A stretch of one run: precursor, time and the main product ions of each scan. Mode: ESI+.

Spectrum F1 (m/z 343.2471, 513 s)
172.946:50 169.143:50 156.072:100 129.114:50 128.078:100 125.079:50 112.122:50 100.081:50 58.066:100 41.000:50

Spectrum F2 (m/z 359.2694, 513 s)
359.269:100 261.032:19 231.170:28 230.169:19 185.082:47 184.081:86 84.083:28 72.083:19 70.069:9 60.079:9

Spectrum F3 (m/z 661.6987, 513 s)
129.106:50 104.049:50 102.060:50 101.072:50 86.101:75 84.046:75 72.082:75 70.068:100 56.049:50 46.990:50

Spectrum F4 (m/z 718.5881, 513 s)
498.482:100 428.664:100 343.312:100 207.111:50 184.074:50 178.118:50 169.101:50 168.107:50 147.076:50 129.108:50

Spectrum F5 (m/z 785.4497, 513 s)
760.013:100 298.356:100 204.896:50 192.005:50 191.828:50 187.137:50 145.094:50 143.024:50 138.028:50 127.980:50

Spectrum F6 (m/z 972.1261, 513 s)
785.555:67 698.084:67 509.239:67 230.127:33 184.081:100 172.931:33 172.191:33 167.999:33 160.140:33 148.998:33

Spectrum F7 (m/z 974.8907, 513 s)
957.956:100 789.017:100 296.739:50 294.227:50 257.288:50 240.788:50 203.196:50 201.962:50 201.056:50 192.130:50

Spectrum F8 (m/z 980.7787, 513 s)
328.027:100 302.109:100 252.297:100 231.059:100 199.830:100 176.205:100 96.080:100 92.923:100 70.073:100 48.908:100

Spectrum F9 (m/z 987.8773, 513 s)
792.020:100 265.094:50 213.219:50 209.995:50 198.092:50 197.922:50 188.165:50 180.112:50 70.071:100 66.941:100

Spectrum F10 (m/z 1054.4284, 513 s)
1050.995:100 1047.044:100 723.422:100 270.016:50 268.195:50 266.714:50 249.963:50 223.013:100 202.883:50 199.933:50

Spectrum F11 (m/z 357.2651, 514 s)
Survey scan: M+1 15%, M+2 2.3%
357.266:100 298.186:5 242.157:7 229.164:19 170.088:5 142.091:19 124.080:9 84.083:20 72.082:22 70.067:17

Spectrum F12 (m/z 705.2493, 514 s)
602.710:8 357.266:100 242.161:8 229.158:14 142.088:8 129.109:8 86.095:8 84.082:8 72.083:14 70.069:14

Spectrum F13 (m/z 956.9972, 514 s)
714.303:100 669.072:67 642.681:67 619.367:67 586.515:67 553.905:67 483.019:67 453.451:67 268.832:67 222.780:67

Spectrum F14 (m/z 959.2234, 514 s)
957.447:75 957.338:100 957.234:100 957.025:75 609.339:50 569.067:50 561.642:50 182.878:50 122.090:50 85.008:50

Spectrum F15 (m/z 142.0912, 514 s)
71.050:50 68.054:25 67.055:25 65.974:25 61.919:50 61.011:25 59.889:25 55.040:25 51.069:25 44.051:100

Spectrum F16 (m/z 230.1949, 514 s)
144.110:11 142.089:100 100.079:18 98.100:41 84.082:83 82.069:18 73.030:11 72.084:11 70.067:14 55.055:7

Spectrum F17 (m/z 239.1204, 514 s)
194.091:19 193.113:19 136.939:29 133.090:19 126.058:19 98.979:100 98.099:19 84.086:19 72.081:29 46.966:10

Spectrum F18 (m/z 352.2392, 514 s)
334.189:100 243.050:100 236.789:100 184.077:100 123.086:50 118.933:50 113.860:50 112.129:50 74.098:100 57.068:100

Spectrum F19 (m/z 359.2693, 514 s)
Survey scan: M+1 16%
359.271:100 231.170:10 230.162:10 227.168:10 185.080:26 184.081:49 84.084:10 72.083:26 70.065:20 58.065:10

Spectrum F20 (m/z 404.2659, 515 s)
404.265:43 387.240:72 333.139:43 260.809:29 259.191:43 251.821:29 206.070:29 112.053:100 102.057:29 97.034:29

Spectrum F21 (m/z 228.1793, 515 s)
184.077:42 157.101:25 138.109:25 95.064:34 71.051:17 70.069:100 67.055:25 57.036:17 56.895:17 47.912:17

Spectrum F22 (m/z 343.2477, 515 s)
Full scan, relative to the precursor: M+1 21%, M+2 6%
343.247:100 240.240:9 215.148:18 156.072:31 128.073:72 100.079:31 84.084:37 70.069:32 60.084:10 58.067:55

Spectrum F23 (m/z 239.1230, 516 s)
166.108:100 165.104:100 98.979:100 96.080:50 83.890:50 82.036:50 60.055:50 59.048:100 58.016:50 44.012:50

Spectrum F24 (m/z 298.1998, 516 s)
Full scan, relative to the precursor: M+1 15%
239.124:92 195.133:9 194.100:5 193.117:100 178.107:24 166.099:25 165.099:7 148.090:7 136.939:9 136.063:7

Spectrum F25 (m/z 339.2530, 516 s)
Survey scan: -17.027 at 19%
339.254:80 239.130:43 193.113:57 184.081:100 182.084:29 178.103:29 101.060:29 70.069:43 60.082:29 46.064:29

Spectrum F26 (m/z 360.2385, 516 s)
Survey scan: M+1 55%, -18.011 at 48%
343.210:100 289.169:100 272.142:100 214.954:67 186.075:67 184.077:100 173.106:100 141.974:67 72.081:100 70.070:67

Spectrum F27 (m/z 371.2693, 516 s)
243.168:31 129.058:100 126.115:21 111.047:42 101.065:31 100.081:21 84.085:21 71.087:21 58.067:21 55.058:21

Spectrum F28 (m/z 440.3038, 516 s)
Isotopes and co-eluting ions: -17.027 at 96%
440.307:100 371.274:20 369.256:20 320.007:20 291.072:20 156.081:10 155.038:10 151.965:10 147.864:10 76.022:20

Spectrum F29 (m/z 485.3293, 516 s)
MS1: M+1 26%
485.331:100 426.252:5 409.217:1 357.259:3 339.254:5 280.178:1 152.074:1 142.089:1 124.081:1 72.084:2

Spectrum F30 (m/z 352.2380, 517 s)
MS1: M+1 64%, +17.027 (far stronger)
352.235:100 334.181:24 243.047:33 214.019:19 186.029:19 184.079:44 134.033:15 86.097:15 74.098:15 46.064:19

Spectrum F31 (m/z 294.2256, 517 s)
258.140:58 240.948:100 230.149:90 212.136:33 198.935:30 161.100:29 115.041:43 98.984:65 86.100:34 85.031:23

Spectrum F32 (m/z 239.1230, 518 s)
193.118:55 178.137:27 165.104:27 163.072:27 148.046:27 138.964:27 137.064:27 126.058:27 98.979:100 54.988:27

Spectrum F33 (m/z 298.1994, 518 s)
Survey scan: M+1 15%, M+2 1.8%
239.124:100 195.133:10 194.100:13 193.115:94 178.105:26 176.089:4 166.101:18 165.099:11 136.065:6 133.080:5

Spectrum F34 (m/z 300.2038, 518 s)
241.121:46 239.121:100 195.118:46 193.109:64 178.103:34 165.091:34 164.202:23 136.068:34 133.095:23 45.034:23

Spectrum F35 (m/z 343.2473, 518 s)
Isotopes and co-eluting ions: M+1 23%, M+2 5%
343.244:100 240.242:10 215.145:24 156.069:34 128.075:69 100.078:30 84.083:45 70.066:29 60.082:10 58.066:75

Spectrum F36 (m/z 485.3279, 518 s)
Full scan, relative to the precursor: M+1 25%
485.328:100 426.252:3 357.262:2 339.259:4 280.180:2 224.145:1 152.077:1 142.093:1 72.083:2 70.068:1

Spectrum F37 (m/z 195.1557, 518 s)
149.113:100 139.130:100 112.961:100 108.083:100 59.064:50 49.077:50 47.040:50 45.035:100 43.002:50 40.966:50

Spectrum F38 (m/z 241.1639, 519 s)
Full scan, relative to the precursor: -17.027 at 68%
223.985:3 98.976:100 71.954:3 54.986:3

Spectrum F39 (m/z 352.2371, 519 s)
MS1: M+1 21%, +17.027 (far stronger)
352.233:100 274.985:28 273.877:28 184.079:28 126.091:14 123.058:28 119.078:14 112.117:14 109.853:14 98.979:55

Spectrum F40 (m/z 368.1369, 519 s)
271.338:67 264.943:67 245.164:100 185.074:67 184.077:100 182.109:67 177.146:67 176.145:67 104.105:67 101.062:67

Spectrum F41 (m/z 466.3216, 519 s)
466.319:100 413.364:15 389.237:15 369.248:15 368.048:15 270.168:15 195.120:15 131.044:15 116.895:15 70.068:15

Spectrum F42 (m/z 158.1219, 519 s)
112.081:16 110.073:50 98.977:12 95.053:16 93.047:37 84.083:30 83.063:38 82.054:14 72.082:33 70.065:100

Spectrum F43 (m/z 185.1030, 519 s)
126.008:42 125.002:64 98.987:62 98.080:31 87.103:84 84.083:93 72.078:23 70.067:51 67.056:26 58.067:100

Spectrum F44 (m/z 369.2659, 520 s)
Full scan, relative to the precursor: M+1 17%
369.265:100 324.207:2 296.209:1 258.197:1 241.162:14 144.107:2 128.110:2 116.110:2 84.083:16 58.066:4

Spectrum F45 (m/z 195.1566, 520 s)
144.886:100 66.061:50 59.091:50 58.067:100 57.932:50 56.986:50 53.997:50 47.944:50 45.034:100 43.021:50

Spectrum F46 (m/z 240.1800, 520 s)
210.753:100 98.980:100 84.048:50 83.054:50 73.031:100 58.065:50 53.008:50 45.945:50 45.031:100 41.039:50

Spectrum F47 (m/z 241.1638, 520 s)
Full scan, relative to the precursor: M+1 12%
98.977:100

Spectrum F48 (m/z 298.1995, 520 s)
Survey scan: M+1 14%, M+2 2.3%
239.124:89 195.129:8 194.102:9 193.115:100 178.103:25 166.102:24 165.095:15 148.092:5 133.079:5 121.079:3

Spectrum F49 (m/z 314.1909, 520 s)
255.126:26 239.119:100 193.115:59 178.103:26 159.011:17 137.075:17 107.052:17 78.894:17 70.069:17 43.019:17

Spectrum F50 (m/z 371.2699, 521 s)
371.268:100 243.170:11 242.169:5 129.056:18 111.047:13 101.062:10 85.086:4 84.082:13 58.067:4 57.072:4

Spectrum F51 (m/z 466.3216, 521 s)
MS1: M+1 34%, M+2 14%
466.319:100 371.257:8 369.262:8 368.034:11 351.260:11 345.030:8 339.976:8 223.147:11 84.083:5 70.067:8

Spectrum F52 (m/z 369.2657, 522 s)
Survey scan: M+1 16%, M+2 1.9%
369.267:100 324.202:1 296.207:1 258.190:1 241.165:12 144.105:2 128.110:2 116.110:2 84.083:15 58.066:4

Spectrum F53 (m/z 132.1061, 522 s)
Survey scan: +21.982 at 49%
86.100:34 76.000:23 69.073:46 62.932:69 58.063:23 56.052:23 44.053:100 43.056:23 42.035:23 41.040:46

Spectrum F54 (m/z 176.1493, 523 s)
131.108:6 117.077:6 85.085:13 84.082:9 73.086:4 72.082:5 71.070:100 70.067:70 61.063:4 60.057:16

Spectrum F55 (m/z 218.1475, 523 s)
145.079:40 144.105:54 112.116:40 99.973:27 85.030:100 84.087:74 72.081:40 71.068:54 70.068:67 56.053:27

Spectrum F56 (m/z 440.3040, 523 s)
440.299:100 381.238:22 312.192:22 308.103:22 154.067:11 150.088:11 146.979:11 143.933:11 143.091:11 55.053:22

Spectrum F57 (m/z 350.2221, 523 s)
278.907:25 276.738:25 148.092:39 147.085:100 142.038:39 138.063:25 137.069:25 136.064:87 98.984:39 70.065:39

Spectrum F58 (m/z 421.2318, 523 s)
421.233:49 377.239:100 231.144:49 192.112:32 170.095:32 130.077:32 126.009:32 112.059:32 110.077:32 50.023:32

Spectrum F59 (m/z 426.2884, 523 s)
426.287:85 136.067:100 122.073:8 97.030:20 84.083:8

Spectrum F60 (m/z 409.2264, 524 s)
347.218:42 289.186:71 218.105:34 202.067:27 184.047:27 146.169:100 129.142:27 112.116:27 84.082:74 72.083:83

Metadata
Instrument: ABI Sciex 6600 TripleTOF
This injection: run type: pooled QC; sample source: MCF-7 cell; material: Breast cancer cells; treatment: quality control
Project: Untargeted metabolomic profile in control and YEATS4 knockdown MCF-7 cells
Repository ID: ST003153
